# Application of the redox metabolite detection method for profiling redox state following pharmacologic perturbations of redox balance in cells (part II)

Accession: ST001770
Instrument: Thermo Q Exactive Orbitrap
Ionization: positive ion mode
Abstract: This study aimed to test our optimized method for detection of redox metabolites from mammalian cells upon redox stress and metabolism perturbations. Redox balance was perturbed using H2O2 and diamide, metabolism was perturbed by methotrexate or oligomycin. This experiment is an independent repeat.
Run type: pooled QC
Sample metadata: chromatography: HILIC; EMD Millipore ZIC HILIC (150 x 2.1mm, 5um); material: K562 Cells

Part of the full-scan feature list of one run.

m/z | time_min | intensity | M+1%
274.944 | 17.36 | 6.3e4 | -
96.957 | 17.36 | 5.7e4 | -
149.117 | 17.36 | 5.0e4 | -
710.220 | 17.43 | 9.0e4 | -
102.013 | 17.43 | 6.2e4 | -
177.091 | 17.43 | 5.5e4 | -
621.192 | 17.50 | 5.4e4 | 72
212.084 | 17.54 | 5.3e4 | -
198.001 | 17.58 | 1.3e5 | -
119.085 | 17.61 | 1.3e5 | -
219.982 | 17.61 | 8.2e4 | -
459.190 | 17.61 | 5.5e4 | -
621.442 | 17.65 | 7.4e4 | -
273.959 | 17.65 | 7.2e4 | -
257.967 | 17.65 | 5.0e4 | -
129.138 | 17.69 | 7.7e5 | -
621.568 | 17.72 | 9.5e4 | -
828.255 | 17.72 | 5.6e4 | -
458.689 | 17.76 | 1.0e5 | -
197.017 | 17.76 | 9.4e4 | -
297.959 | 17.80 | 7.3e4 | -
709.789 | 17.83 | 8.6e4 | -
709.933 | 17.91 | 1.0e5 | -
374.903 | 17.91 | 5.7e4 | -
157.133 | 17.91 | 4.9e4 | -
212.087 | 17.94 | 5.7e4 | -
196.967 | 17.94 | 5.1e4 | -
215.973 | 18.02 | 5.0e4 | -
828.088 | 18.02 | 4.7e4 | -
212.085 | 18.05 | 5.3e4 | -
214.939 | 18.05 | 4.8e4 | -
174.947 | 18.05 | 4.7e4 | -
296.925 | 18.09 | 1.4e5 | -
159.117 | 18.09 | 1.2e5 | -
139.112 | 18.12 | 5.6e4 | -
621.442 | 18.12 | 4.7e4 | -
260.879 | 18.16 | 5.9e4 | -
174.001 | 18.20 | 4.8e4 | -
621.443 | 18.34 | 5.6e4 | -
143.039 | 18.38 | 3.2e5 | -
709.933 | 18.38 | 9.4e4 | -
169.122 | 18.38 | 6.3e4 | -
119.039 | 18.38 | 5.6e4 | -
125.096 | 18.38 | 4.9e4 | -
129.138 | 18.42 | 8.1e5 | -
162.929 | 18.42 | 1.6e5 | -
181.939 | 18.42 | 1.0e5 | -
139.123 | 18.42 | 1.0e5 | -
120.023 | 18.42 | 7.7e4 | -
709.790 | 18.42 | 7.7e4 | -
150.112 | 18.42 | 7.2e4 | -
291.639 | 18.42 | 6.6e4 | -
362.897 | 18.42 | 6.5e4 | -
146.159 | 18.45 | 4.7e4 | -
218.948 | 18.49 | 1.7e5 | -
186.944 | 18.49 | 1.1e5 | -
136.950 | 18.49 | 1.0e5 | -
144.927 | 18.49 | 8.7e4 | -
200.950 | 18.49 | 5.0e4 | -
287.221 | 18.49 | 4.8e4 | -
164.930 | 18.53 | 3.2e5 | -
202.921 | 18.53 | 2.9e5 | -
140.971 | 18.53 | 2.9e5 | -
268.893 | 18.53 | 2.0e5 | -
226.936 | 18.53 | 9.7e4 | -
284.920 | 18.53 | 6.6e4 | -
306.902 | 18.53 | 5.5e4 | -
226.904 | 18.56 | 2.5e5 | -
180.964 | 18.56 | 2.5e5 | -
186.912 | 18.56 | 2.2e5 | -
308.885 | 18.56 | 1.6e5 | -
484.895 | 18.56 | 1.5e5 | -
195.101 | 18.56 | 1.2e5 | -
206.943 | 18.56 | 9.3e4 | -
292.908 | 18.56 | 5.3e4 | -
242.914 | 18.56 | 4.7e4 | -
266.896 | 18.60 | 1.9e5 | -
374.857 | 18.60 | 1.6e5 | -
286.928 | 18.60 | 1.4e5 | -
378.879 | 18.60 | 1.3e5 | -
332.868 | 18.60 | 1.2e5 | -
546.793 | 18.60 | 1.1e5 | -
414.849 | 18.60 | 1.1e5 | -
484.843 | 18.60 | 9.7e4 | -
444.851 | 18.60 | 9.5e4 | -
312.907 | 18.60 | 7.7e4 | -
652.756 | 18.60 | 7.1e4 | -
352.899 | 18.60 | 7.0e4 | -
480.821 | 18.60 | 6.9e4 | -
482.823 | 18.60 | 6.7e4 | -
398.873 | 18.60 | 5.3e4 | -
524.835 | 18.60 | 4.9e4 | -
250.050 | 18.60 | 4.8e4 | -
531.816 | 18.64 | 1.0e5 | -
498.830 | 18.64 | 9.7e4 | -
551.812 | 18.64 | 9.3e4 | -
89.107 | 18.67 | 8.5e4 | -
163.075 | 18.67 | 7.9e4 | -
123.117 | 18.67 | 5.2e4 | -
120.055 | 18.78 | 7.8e4 | -
583.275 | 18.78 | 5.7e4 | -
128.913 | 18.82 | 2.2e5 | -
678.769 | 18.82 | 1.6e5 | -
256.058 | 18.82 | 1.2e5 | -
140.068 | 18.82 | 8.2e4 | -
212.032 | 18.85 | 9.8e5 | -
128.946 | 18.85 | 5.8e5 | -
827.740 | 18.85 | 1.2e5 | -
835.756 | 18.89 | 4.7e5 | -
358.917 | 18.89 | 4.1e5 | -
128.992 | 18.89 | 4.0e5 | -
762.764 | 18.89 | 3.8e5 | -
865.282 | 18.89 | 2.2e5 | -
320.904 | 18.89 | 2.1e5 | -
157.083 | 18.89 | 1.8e5 | -
128.754 | 18.89 | 1.4e5 | -
425.286 | 18.89 | 1.2e5 | -
84.963 | 18.89 | 1.1e5 | -
77.641 | 18.89 | 7.1e4 | -
539.846 | 18.92 | 9.7e5 | -
928.757 | 18.92 | 9.2e5 | -
583.810 | 18.92 | 6.6e5 | -
780.801 | 18.92 | 6.4e5 | -
601.846 | 18.92 | 5.9e5 | -
864.783 | 18.92 | 4.6e5 | -
950.738 | 18.92 | 4.4e5 | -
403.885 | 18.92 | 4.1e5 | -
751.773 | 18.92 | 3.8e5 | -
128.961 | 18.92 | 3.6e5 | -
464.856 | 18.92 | 3.2e5 | -
877.746 | 18.92 | 3.1e5 | -
781.302 | 18.92 | 2.1e5 | -
624.329 | 18.92 | 1.9e5 | -
252.025 | 18.92 | 1.8e5 | -
509.348 | 18.92 | 1.6e5 | -
466.886 | 18.92 | 1.4e5 | -
906.774 | 18.96 | 1.1e6 | -
718.801 | 18.96 | 1.1e6 | -
466.841 | 18.96 | 1.0e6 | -
623.828 | 18.96 | 1.0e6 | -
696.819 | 18.96 | 1.0e6 | -
497.855 | 18.96 | 9.8e5 | -
413.872 | 18.96 | 9.2e5 | -
519.839 | 18.96 | 9.0e5 | -
612.836 | 18.96 | 8.9e5 | -
605.791 | 18.96 | 8.9e5 | -
665.819 | 18.96 | 8.6e5 | -
749.800 | 18.96 | 8.2e5 | -
802.783 | 18.96 | 8.2e5 | -
791.792 | 18.96 | 8.0e5 | -
455.863 | 18.96 | 7.9e5 | -
729.792 | 18.96 | 7.7e5 | -
800.810 | 18.96 | 7.4e5 | -
685.827 | 18.96 | 7.2e5 | -
656.801 | 18.96 | 7.1e5 | -
413.859 | 18.96 | 7.1e5 | -
477.846 | 18.96 | 6.7e5 | -
316.187 | 18.96 | 6.5e5 | 23
360.877 | 18.96 | 6.5e5 | -
709.782 | 18.96 | 6.4e5 | -
645.809 | 18.96 | 6.4e5 | -
884.792 | 18.96 | 5.8e5 | -
813.773 | 18.96 | 5.7e5 | -
559.855 | 18.96 | 5.7e5 | -
866.758 | 18.96 | 5.7e5 | -
771.782 | 18.96 | 5.3e5 | -
833.783 | 18.96 | 5.0e5 | -
886.765 | 18.96 | 4.9e5 | -
674.836 | 18.96 | 4.6e5 | -
932.701 | 18.96 | 4.5e5 | -
793.764 | 18.96 | 4.4e5 | -
870.701 | 18.96 | 4.1e5 | -
837.725 | 18.96 | 4.0e5 | -
517.864 | 18.96 | 3.7e5 | -
694.846 | 18.96 | 3.5e5 | -
968.774 | 18.96 | 3.3e5 | -
689.772 | 18.96 | 3.0e5 | -
572.820 | 18.96 | 3.0e5 | -
888.738 | 18.96 | 2.9e5 | -
939.747 | 18.96 | 2.8e5 | -
444.873 | 18.96 | 2.6e5 | -
750.301 | 18.96 | 2.5e5 | -
822.740 | 18.96 | 2.5e5 | -
102.974 | 18.96 | 2.4e5 | -
948.763 | 18.96 | 2.4e5 | -
731.760 | 18.96 | 2.3e5 | -
655.329 | 18.96 | 2.2e5 | -
758.818 | 18.96 | 2.1e5 | -
593.330 | 18.96 | 2.0e5 | -
697.319 | 18.96 | 2.0e5 | -
728.320 | 18.96 | 1.9e5 | -
739.311 | 18.96 | 1.8e5 | 111
73.196 | 18.96 | 1.6e5 | -
70.754 | 18.96 | 1.5e5 | -
976.663 | 18.96 | 1.5e5 | -
907.274 | 18.96 | 1.5e5 | -
666.320 | 18.96 | 1.3e5 | -
498.356 | 18.96 | 1.2e5 | -
80.085 | 18.96 | 1.1e5 | -
75.200 | 18.96 | 1.1e5 | -
